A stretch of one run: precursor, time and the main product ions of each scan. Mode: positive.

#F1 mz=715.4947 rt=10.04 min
MZ & I % \\
117.0910 & 100 \\
144.0747 & 51 \\
313.1964 & 46 \\
371.2393 & 47 \\
389.2505 & 68 \\
396.2406 & 47 \\
447.2899 & 69 \\
483.3045 & 52 \\
505.3347 & 63 \\
512.3224 & 46 \\
563.3757 & 65 \\
621.4155 & 49 \\
653.4105 & 40 \\
679.4555 & 46 \\

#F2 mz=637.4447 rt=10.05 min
MZ & I % \\
108.0849 & 56 \\
117.0897 & 75 \\
175.1326 & 90 \\
351.2239 & 64 \\
361.2206 & 95 \\
389.2496 & 90 \\
395.2510 & 100 \\
409.2629 & 68 \\
424.2722 & 59 \\
424.7749 & 60 \\
447.2898 & 100 \\
505.3326 & 68 \\
535.3454 & 63 \\
563.3777 & 97 \\

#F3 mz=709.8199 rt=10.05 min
MZ & I % \\
117.0912 & 66 \\
173.0954 & 70 \\
305.1555 & 73 \\
363.2011 & 76 \\
380.2455 & 62 \\
389.2513 & 81 \\
396.2371 & 100 \\
425.2648 & 93 \\
447.2969 & 67 \\
483.3030 & 75 \\
512.3236 & 68 \\
563.3794 & 60 \\
621.4188 & 64 \\
653.4383 & 64 \\

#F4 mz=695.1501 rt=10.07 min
MZ & I % \\
115.0762 & 62 \\
117.0906 & 100 \\
133.0871 & 79 \\
151.0865 & 63 \\
157.1222 & 82 \\
175.1341 & 63 \\
186.1242 & 57 \\
374.2311 & 76 \\
389.2531 & 71 \\
403.2509 & 83 \\
447.2939 & 65 \\
461.2933 & 57 \\
490.3168 & 75 \\
519.3378 & 66 \\

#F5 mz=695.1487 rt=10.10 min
MZ & I % \\
117.0928 & 96 \\
133.0864 & 90 \\
151.0859 & 88 \\
175.1342 & 80 \\
374.2286 & 69 \\
377.2166 & 83 \\
389.2537 & 85 \\
403.2537 & 79 \\
409.2675 & 61 \\
432.2713 & 94 \\
447.2976 & 74 \\
490.3139 & 100 \\
505.3395 & 73 \\
519.3364 & 66 \\

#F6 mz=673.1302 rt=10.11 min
MZ & I % \\
87.0446 & 3 \\
99.0813 & 4 \\
108.0864 & 7 \\
115.0767 & 7 \\
117.0920 & 7 \\
157.1224 & 3 \\
175.1347 & 5 \\
186.1269 & 3 \\
389.2539 & 6 \\
447.2971 & 6 \\
449.2792 & 3 \\
475.3036 & 4 \\
505.3381 & 5 \\
673.1245 & 100 \\

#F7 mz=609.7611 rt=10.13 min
MZ & I % \\
99.0820 & 40 \\
108.0858 & 46 \\
117.0923 & 70 \\
157.1231 & 31 \\
175.1331 & 48 \\
233.1768 & 63 \\
313.2010 & 36 \\
371.2459 & 29 \\
389.2511 & 100 \\
409.2722 & 35 \\
447.2952 & 89 \\
505.3377 & 55 \\
506.3377 & 34 \\
563.3791 & 30 \\

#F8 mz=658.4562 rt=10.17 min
MZ & I % \\
108.0865 & 5 \\
117.0924 & 8 \\
157.1213 & 4 \\
175.1344 & 8 \\
347.2057 & 5 \\
361.2220 & 4 \\
389.2508 & 6 \\
419.2615 & 4 \\
447.2938 & 8 \\
482.3164 & 4 \\
505.3362 & 6 \\
563.3797 & 5 \\
621.4266 & 4 \\
658.4489 & 100 \\

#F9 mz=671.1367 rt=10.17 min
MZ & I % \\
117.0917 & 69 \\
133.0870 & 47 \\
175.1350 & 60 \\
186.1256 & 51 \\
233.1760 & 53 \\
313.1986 & 45 \\
389.2536 & 79 \\
405.2503 & 56 \\
447.2964 & 56 \\
467.3084 & 56 \\
475.3090 & 54 \\
505.3400 & 72 \\
563.3800 & 100 \\
621.4221 & 71 \\

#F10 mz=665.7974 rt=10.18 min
MZ & I % \\
175.1339 & 39 \\
186.1247 & 41 \\
313.2007 & 39 \\
380.2469 & 51 \\
388.2462 & 46 \\
389.2516 & 58 \\
405.2483 & 53 \\
417.2651 & 41 \\
446.2882 & 77 \\
447.2949 & 100 \\
463.2905 & 41 \\
467.3132 & 45 \\
505.3377 & 49 \\
621.4147 & 45 \\

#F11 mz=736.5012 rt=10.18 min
MZ & I % \\
108.0848 & 3 \\
115.0757 & 4 \\
117.0916 & 5 \\
157.1220 & 3 \\
175.1341 & 5 \\
177.1149 & 3 \\
349.1905 & 3 \\
417.2649 & 2 \\
425.2581 & 3 \\
433.2768 & 3 \\
505.3347 & 3 \\
621.4156 & 3 \\
651.4356 & 2 \\
736.4993 & 100 \\

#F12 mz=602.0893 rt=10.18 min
MZ & I % \\
117.0918 & 45 \\
175.1339 & 38 \\
233.1775 & 33 \\
313.2011 & 48 \\
351.2272 & 43 \\
380.2488 & 57 \\
389.2540 & 87 \\
409.2685 & 64 \\
438.2897 & 80 \\
447.2950 & 100 \\
467.3112 & 59 \\
496.3301 & 37 \\
505.3384 & 54 \\
563.3789 & 40 \\

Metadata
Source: Mus musculus
MS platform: maXis
Material: feces
Treatment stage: Treatment
Treatment: GOS in drinking water
Time: day of treatment: d7
Method: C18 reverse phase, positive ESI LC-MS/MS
